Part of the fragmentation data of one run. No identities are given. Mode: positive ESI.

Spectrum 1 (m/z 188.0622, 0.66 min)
108.9567 2656
117.9340 2967
127.0463 3906
128.9414 4217
129.0731 2500
135.9524 5313
140.9973 4686
141.9594 3750
145.9299 3593
151.0526 3437
156.1149 3280
158.9306 3280
162.0406 3750
164.0184 3124
167.0008 2813
170.0799 7343
171.0599 3906
173.0415 5000
181.9493 6247
188.0615 9999

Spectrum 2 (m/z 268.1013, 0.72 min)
84.0799 968
136.0630 9999
137.0452 7997
149.0700 1322
150.0578 516
177.9704 806
192.0892 581
193.0173 903
203.8970 548
208.1417 677
216.9937 871
220.8137 742
225.9876 677
232.9054 806
238.9411 871
251.8791 613
262.9920 806
268.1024 1968

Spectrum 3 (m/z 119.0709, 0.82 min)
74.9524 9999
78.9816 3214
90.9464 5180
101.9422 3214

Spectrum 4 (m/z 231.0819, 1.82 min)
149.0712 453
170.1261 507
174.1258 720
185.0857 586
187.0551 427
188.0597 533
202.2095 880
220.0203 507
231.0841 9999

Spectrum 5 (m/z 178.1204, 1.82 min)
84.9600 846
104.9746 533
119.0477 3386
124.9635 533
152.9606 815
154.9401 846
158.9693 659
167.0281 1034
169.9390 533
178.1238 9999

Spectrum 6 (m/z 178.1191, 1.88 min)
91.0545 1424
119.0496 1286
124.9650 200
132.9598 274
136.9353 232
140.9902 190
155.9741 232
159.0851 222
159.9692 264
163.0211 200
168.0513 306
169.9404 211
174.9999 295
178.1229 9999

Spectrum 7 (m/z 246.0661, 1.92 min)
177.0470 5419
184.9786 3958
189.0619 4377
203.0566 3335
203.8797 3542
206.9776 3958
213.9253 4583
222.0050 9999

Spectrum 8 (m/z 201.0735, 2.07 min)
128.9450 596
135.9438 1062
138.0891 440
153.9563 751
154.9113 466
158.9614 1554
159.0067 648
176.9718 1348
177.9651 803
178.1175 751
201.0732 9999

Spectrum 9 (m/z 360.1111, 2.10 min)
100.0345 722
116.0666 542
151.0834 835
163.0063 587
164.0773 1106
165.0613 1038
177.0550 564
181.0865 2416
182.0905 1174
193.0518 655
194.0880 677
196.1100 496
197.1102 519
207.0978 1128
216.0659 609
224.1036 9999
225.1091 1603
226.1028 722
227.2075 903
255.0669 564
269.1257 835
290.8393 496
300.0161 587
301.0685 496
315.3630 835
332.1505 700
336.9826 542
358.2095 496

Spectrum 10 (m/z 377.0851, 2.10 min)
84.0832 710
131.0001 651
143.0426 769
158.0576 947
183.1695 680
185.0827 1065
193.0455 562
221.0751 473
242.0584 503
248.0638 621
250.1068 680
281.1591 562
341.1653 592
375.0568 710
377.0800 9999

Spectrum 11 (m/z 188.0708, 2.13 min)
86.0936 1280
91.0527 671
97.9907 701
102.9705 854
114.9718 854
115.9779 1067
116.0029 488
117.0726 884
143.0746 823
144.0821 5825
145.1324 823
145.9280 701
146.0599 7162
146.9228 701
163.0055 945
163.9356 1280
169.9791 518
170.0579 549
182.9514 549
188.0721 9999

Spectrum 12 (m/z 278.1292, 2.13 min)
100.0769 306
113.9291 257
115.0526 257
116.0704 1322
116.9861 245
117.0768 355
137.0721 367
160.0767 343
161.1045 269
163.0288 257
185.1143 245
186.8257 257
189.0437 416
193.9049 330
208.9844 649
217.0650 257
221.1138 281
224.1176 233
231.0379 306
233.0764 490
233.1130 245
240.9517 294
248.0718 416
259.0185 355
259.1141 9999
260.1182 856
261.1363 416
278.1297 2803

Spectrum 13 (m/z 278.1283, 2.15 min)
84.0792 365
99.0792 449
100.0777 561
116.0766 520
118.0375 393
118.0896 1404
136.0792 814
139.0724 337
150.9953 337
168.0886 323
172.1420 435
191.8557 505
208.1044 407
213.9251 520
216.1581 421
221.0839 365
231.1189 421
234.1069 323
235.1809 533
238.0367 365
242.1209 379
251.0755 337
254.9488 407
259.1150 9999
260.1252 1081
261.1292 449
267.1125 323
278.1287 3649

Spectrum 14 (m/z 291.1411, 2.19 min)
94.0412 396
95.0842 308
100.0693 198
141.0632 187
173.0791 319
174.1053 198
201.9018 242
205.1376 407
211.0938 231
212.1441 253
216.0082 231
219.9948 374
227.1475 220
227.2004 242
233.1072 253
246.1475 209
247.0077 286
254.1029 231
254.2086 286
262.0230 319
273.0935 485
275.1149 308
277.0483 220
289.0886 2103
289.1277 297
289.2063 220
291.1419 9999

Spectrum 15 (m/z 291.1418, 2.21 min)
100.0211 660
114.0526 1284
156.8864 590
204.1223 1077
225.0092 764
230.8862 625
245.1523 1319
254.1444 660
258.9822 1007
289.0901 4340
289.1697 868
291.1396 9999

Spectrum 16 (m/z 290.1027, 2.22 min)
101.0618 5641
126.0531 7434
142.0462 5896
144.0971 6412
183.1156 4616
191.9937 4872
226.0199 6412
227.2012 5385
245.0656 5385
245.1456 7695
265.8925 4616
270.1321 6157
273.0823 4616
273.1461 9999
274.0815 6923
288.1338 4872

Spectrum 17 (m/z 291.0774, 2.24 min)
87.0993 637
115.0040 776
130.0638 693
130.9962 776
162.9688 637
175.0409 693
177.0439 2881
190.0885 609
195.9193 1080
199.0869 886
203.0506 1329
215.0119 637
219.0302 526
221.0706 2298
225.0050 582
229.9785 859
239.0757 1357
246.1557 776
247.0839 582
249.0351 582
251.0765 609
255.0169 554
262.0496 886
271.1018 776
289.0538 693
289.0889 7089
289.1766 1163
291.0813 9999

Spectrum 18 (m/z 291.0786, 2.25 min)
115.0117 395
133.0150 765
136.1086 281
145.0209 332
151.0265 344
156.9820 268
159.0398 306
161.0132 421
174.0042 357
177.0432 651
178.9988 255
203.0595 842
207.0571 344
219.0285 370
220.1210 344
221.0667 778
223.0282 306
231.0835 804
245.1520 319
247.0871 408
248.0297 281
249.0424 268
249.0909 319
265.0897 497
266.0954 370
273.1211 370
289.0879 7104
291.0781 9999

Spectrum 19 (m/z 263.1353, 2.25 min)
261.1297 9999
263.1329 2633

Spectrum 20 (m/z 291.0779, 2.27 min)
115.0102 210
130.0663 210
132.0613 259
145.0167 493
151.0256 242
159.0282 218
163.0930 226
173.0700 226
177.9974 380
178.1232 202
178.9984 348
195.0580 275
198.8451 251
203.0135 372
221.0647 331
222.0798 218
223.0652 259
225.0666 226
231.0825 832
241.0914 218
265.0964 574
275.9799 202
289.0110 234
289.0389 412
289.0878 9999
291.0793 4680

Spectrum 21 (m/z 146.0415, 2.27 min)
84.9615 471
86.0205 370
89.0629 471
98.9690 555
107.0208 539
114.9657 353
115.0041 623
117.0435 505
121.9624 320
122.0208 859
125.0213 471
126.0423 1296
133.0173 320
133.0353 1128
135.0483 1279
141.0494 471
142.0404 859
146.0431 9999

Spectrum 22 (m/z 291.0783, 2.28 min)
82.9461 200
84.0832 346
115.0006 273
129.0493 200
133.0172 400
144.0831 218
159.0331 464
163.0300 410
177.0440 719
189.0413 200
195.0518 327
201.1047 200
203.0594 236
212.0941 300
221.0750 246
225.1071 282
227.1756 246
228.0959 200
231.0811 464
247.0874 209
249.0445 236
251.0820 255
265.0953 355
289.0059 255
289.0886 9999
289.1467 337

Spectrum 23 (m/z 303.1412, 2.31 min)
101.0617 496
109.0898 620
112.0699 604
130.0511 341
143.0904 310
150.0493 419
187.1085 263
193.9099 434
202.0865 310
211.1852 449
212.9804 419
222.0059 403
231.1018 295
235.9480 434
240.0027 310
241.1466 496
245.1192 341
262.0877 449
262.8827 341
268.1155 295
269.1820 295
271.1260 512
288.3567 651
300.7816 295
301.1614 527
301.1917 356
303.1401 9999

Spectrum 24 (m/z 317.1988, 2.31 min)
87.0451 9999
88.0492 639
89.0510 313
89.0617 426
107.0459 313
117.0896 351
126.0670 326
131.0735 1692
133.0837 576
155.0860 539
157.0879 1165
162.0538 413
169.0459 301
175.0975 7206
177.1125 413
213.8817 363
219.1185 777
220.0888 326
231.0487 376
245.1368 464
263.1488 7919
264.1544 1354
265.1505 777
279.1437 351
281.1538 1254
300.0766 326
300.8980 313
315.1552 476

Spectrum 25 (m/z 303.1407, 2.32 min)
84.0813 388
88.0210 462
136.0804 407
149.0074 647
158.1153 1571
163.0725 499
164.0461 610
191.0203 499
194.9469 591
200.0992 425
201.1190 518
208.0728 351
209.0997 444
209.9915 425
212.0425 499
217.1058 370
231.1195 481
242.0184 481
243.9921 591
244.1618 425
246.9156 444
260.1071 536
301.1649 1072
303.1406 9999

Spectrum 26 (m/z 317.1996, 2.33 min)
87.0447 9999
89.0592 299
91.0751 299
113.0567 538
131.0682 1601
133.0849 669
148.0768 358
151.0945 263
175.0915 3047
176.0974 1087
180.0631 406
189.9895 346
215.0882 334
242.1008 346
261.1330 502
263.1496 4958
264.1503 848
268.0958 478
270.1321 334
272.8755 358
274.1130 287
275.0749 394
281.1587 621
295.0223 323
298.1414 394
298.1891 382
299.1895 299
303.1368 382

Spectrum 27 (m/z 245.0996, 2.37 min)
85.0285 1333
101.0188 175
103.0743 222
112.0727 254
158.9194 190
161.0656 214
163.1452 182
170.0656 301
174.0899 175
187.0961 651
188.1033 190
196.9175 182
199.1458 151
203.0337 246
209.0825 206
245.0994 9999

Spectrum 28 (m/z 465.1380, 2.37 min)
149.0211 248
151.0352 302
177.0548 170
179.1049 163
185.0589 333
215.0677 217
225.0035 310
233.0130 209
237.0707 403
251.0796 194
283.1649 225
284.1741 194
285.0945 279
290.8657 170
294.9896 217
299.1643 372
304.9854 240
311.0297 170
325.1235 194
331.1225 240
332.1707 186
356.2433 170
369.1725 163
369.6563 318
383.0897 170
462.2519 256
463.1560 225
465.1389 9999

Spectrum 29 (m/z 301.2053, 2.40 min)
89.0599 3305
133.0857 3025
134.0904 238
177.1131 1394
239.1490 303
283.1749 9999
284.1775 1293
285.1793 215

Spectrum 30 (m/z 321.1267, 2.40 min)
261.1308 975
319.1358 9999
321.1304 2367

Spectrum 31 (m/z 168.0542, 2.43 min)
84.9619 75
91.0261 131
95.0256 68
100.9807 89
105.0440 56
114.9692 52
115.0052 87
117.0386 169
120.0205 70
125.9871 66
126.0414 982
132.9796 68
133.0320 178
135.0484 112
139.0515 1254
142.0401 98
145.0211 162
146.0402 225
148.0561 827
150.9952 59
151.9952 94
155.0463 237
163.0069 52
168.0540 9999

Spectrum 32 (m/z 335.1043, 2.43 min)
177.0473 203
189.0405 449
221.0669 328
233.0700 685
247.0857 497
251.0805 711
275.1094 2600
277.0996 589
333.1161 9999
335.1051 6274

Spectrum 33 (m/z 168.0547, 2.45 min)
84.9589 107
100.9890 76
101.9086 135
104.0309 86
108.0321 58
113.0362 272
114.9696 64
117.0386 104
126.0427 208
126.0639 107
135.0494 119
137.0509 92
139.0511 1672
139.9852 83
143.9895 70
145.8427 70
146.0411 385
148.0568 590
150.0543 79
151.0917 89
155.0481 318
163.0264 165
168.0545 9999

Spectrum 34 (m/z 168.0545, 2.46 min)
80.0021 205
84.9601 440
102.9649 174
104.0317 174
113.0368 280
114.9720 174
124.9920 182
125.0912 235
126.0423 417
130.0465 136
133.0166 280
139.0533 1584
148.0561 1615
155.0479 629
168.0548 9999

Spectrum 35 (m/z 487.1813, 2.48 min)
89.0612 776
111.0821 637
117.0680 665
143.0661 748
233.0717 609
240.1387 665
250.0419 693
254.0919 748
263.0630 693
306.1566 720
308.0576 720
321.1095 637
348.1945 1053
358.0275 831
393.0014 609
393.2125 9555
394.2150 3130
400.6724 609
404.9200 637
407.1150 886
409.1761 1246
423.2126 1551
426.0586 1053
450.2278 776
478.2973 720
483.2908 637
485.1698 693
487.1862 9999

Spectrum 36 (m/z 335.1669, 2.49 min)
98.0623 418
121.0971 301
151.0968 243
177.0405 418
190.9821 262
206.0912 233
235.0119 233
246.9957 262
251.0829 622
258.8576 233
262.0013 282
266.1597 233
275.1071 690
287.1086 262
303.0954 311
303.1418 4284
304.1416 321
305.0191 233
305.2206 340
306.1188 447
316.0487 272
317.1175 282
332.1381 233
332.1720 641
332.9870 262
333.0748 845
333.1145 7509
335.1667 9999

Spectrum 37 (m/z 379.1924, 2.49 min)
141.0604 669
151.0503 836
184.0130 736
186.0966 1237
186.9968 669
189.0925 936
218.1034 836
223.0748 1103
241.8792 769
257.0920 1037
262.1294 936
273.0381 803
281.1143 635
291.0284 1338
308.1313 1639
311.0630 803
322.0353 903
331.9563 870
333.0368 702
334.1501 1271
351.8816 936
360.1163 1605
361.1509 3444
365.7195 970
377.0954 1070
377.1398 3579
377.1805 1070
379.1974 9999

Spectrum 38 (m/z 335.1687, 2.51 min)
109.1047 646
130.0189 646
135.1155 775
146.0928 1059
208.9480 439
225.9905 543
227.0214 413
227.1877 775
228.2054 672
247.1032 568
275.1135 1446
277.1096 439
289.9354 594
291.1132 672
303.1512 2145
308.9048 620
317.1479 723
330.8348 439
332.9298 801
333.1137 1705
333.1720 1395
335.1683 9999

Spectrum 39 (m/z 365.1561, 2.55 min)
163.0332 225
173.0928 193
207.0558 280
305.1558 422
347.1713 167
363.1632 8007
365.1580 9999

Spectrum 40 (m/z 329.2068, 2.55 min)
87.0440 295
89.0598 9955
90.0636 635
133.0857 9999
134.0899 962
177.1120 4047
178.1143 534
195.1222 207
221.1377 770
239.1482 760
283.1747 588
327.2005 8700
329.2031 360

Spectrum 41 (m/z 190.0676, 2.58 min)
82.0147 110
104.0314 276
113.0362 106
117.0380 333
118.9404 110
119.0037 174
126.0436 854
130.0250 96
139.0516 1783
142.9968 128
145.0182 241
146.0405 355
148.0563 291
155.0471 284
159.0371 117
161.0647 3982
162.0398 142
162.0657 230
163.0223 110
164.9454 89
166.9787 103
167.0440 167
167.7929 124
168.0547 471
173.7932 124
175.0279 99
177.0424 159
190.0675 9999

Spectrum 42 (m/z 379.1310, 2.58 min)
189.0459 276
207.0510 320
233.0701 311
251.0801 210
277.0941 437
319.1367 1555
377.1417 9999
379.1330 5493

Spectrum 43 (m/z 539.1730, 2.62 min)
143.9947 178
212.0325 185
239.0827 299
287.1476 172
305.1387 159
321.9918 172
329.0972 153
331.1736 293
357.1502 204
375.2054 312
376.9919 166
396.9582 172
413.6976 166
419.2232 1719
420.2320 235
435.2108 197
437.2484 465
439.2363 573
459.2082 159
460.3179 191
469.6932 191
486.9492 191
500.0222 178
523.2486 191
529.7804 178
536.2426 235
537.2079 344
539.1747 9999

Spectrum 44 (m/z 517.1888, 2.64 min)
136.0733 671
138.9722 569
145.0976 529
173.0675 488
209.0615 529
224.9945 447
261.0989 467
277.1405 813
288.0184 589
292.1387 630
297.0744 447
316.1272 589
323.0610 630
376.1816 488
396.9434 467
402.1599 508
409.1446 772
414.7180 569
417.1499 508
436.7118 549
437.2392 9999
438.0251 915
438.1686 488
438.2389 2439
439.2427 813
460.0307 589
497.1732 529
515.1676 691

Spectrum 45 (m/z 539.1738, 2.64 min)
89.0597 251
98.9767 282
109.1324 387
142.9366 303
159.1133 241
161.1907 282
177.1139 262
190.1085 345
195.0184 251
205.9941 251
221.1142 230
239.0830 241
272.1357 230
327.0473 230
334.1885 241
394.6932 230
409.0672 366
419.2397 1119
435.2145 303
437.2009 241
441.9562 262
447.6688 272
461.2339 251
477.0776 251
523.2615 523
524.2542 303
537.2161 659
539.1744 9999

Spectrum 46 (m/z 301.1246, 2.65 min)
78.9275 136
95.0830 175
119.0761 164
133.0838 136
140.0303 170
157.1321 130
161.0624 136
169.0872 136
170.0362 158
174.9405 153
175.0713 136
189.0432 153
193.0870 164
195.0889 141
220.0582 215
225.0686 153
242.0738 147
243.1339 175
257.1286 158
261.0033 164
277.9802 181
280.0172 136
281.0973 136
282.1344 644
283.1738 430
283.8861 283
299.2464 181
301.1266 9999

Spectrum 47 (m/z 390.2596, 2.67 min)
89.0600 3169
133.0857 3872
134.0890 256
177.1122 1970
205.0918 387
221.1383 503
265.1637 204
283.1751 303
327.2000 296
371.2277 9999
372.2307 2141
373.2335 502
388.2542 1537

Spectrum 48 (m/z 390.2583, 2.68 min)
89.0596 3642
133.0856 3706
134.0890 237
177.1116 2046
178.1161 239
205.0916 370
221.1377 528
265.1641 216
283.1743 324
327.2004 421
371.2271 9999
372.2304 2065
373.2315 422
388.2539 1636

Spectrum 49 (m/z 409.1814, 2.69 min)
349.1836 1138
350.1867 216
407.1886 9999
409.1845 1367

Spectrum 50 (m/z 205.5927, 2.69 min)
91.0226 324
100.9924 696
104.0302 420
113.0347 336
117.0398 396
124.9905 612
126.0426 888
130.0441 408
134.0582 360
139.0517 2965
145.0171 3758
148.0591 840
160.0783 624
161.0652 9594
162.0618 504
163.0282 2125
171.0798 336
174.9805 384
182.0509 360
183.0766 9999
187.0330 348
188.0731 384
188.9369 372
189.0453 2654
190.0459 336
191.0772 396
193.0602 324
196.0915 444

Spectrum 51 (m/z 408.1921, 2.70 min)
349.1830 5618
350.1862 821
408.1919 9999

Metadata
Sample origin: Homo sapiens
Mass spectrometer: maXis
Study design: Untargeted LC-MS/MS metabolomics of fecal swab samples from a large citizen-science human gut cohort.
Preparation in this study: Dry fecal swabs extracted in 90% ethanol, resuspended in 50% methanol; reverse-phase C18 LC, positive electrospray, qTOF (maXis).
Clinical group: healthy
Extract: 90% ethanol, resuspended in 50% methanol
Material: feces
Dataset: AmericanGut3K dataset
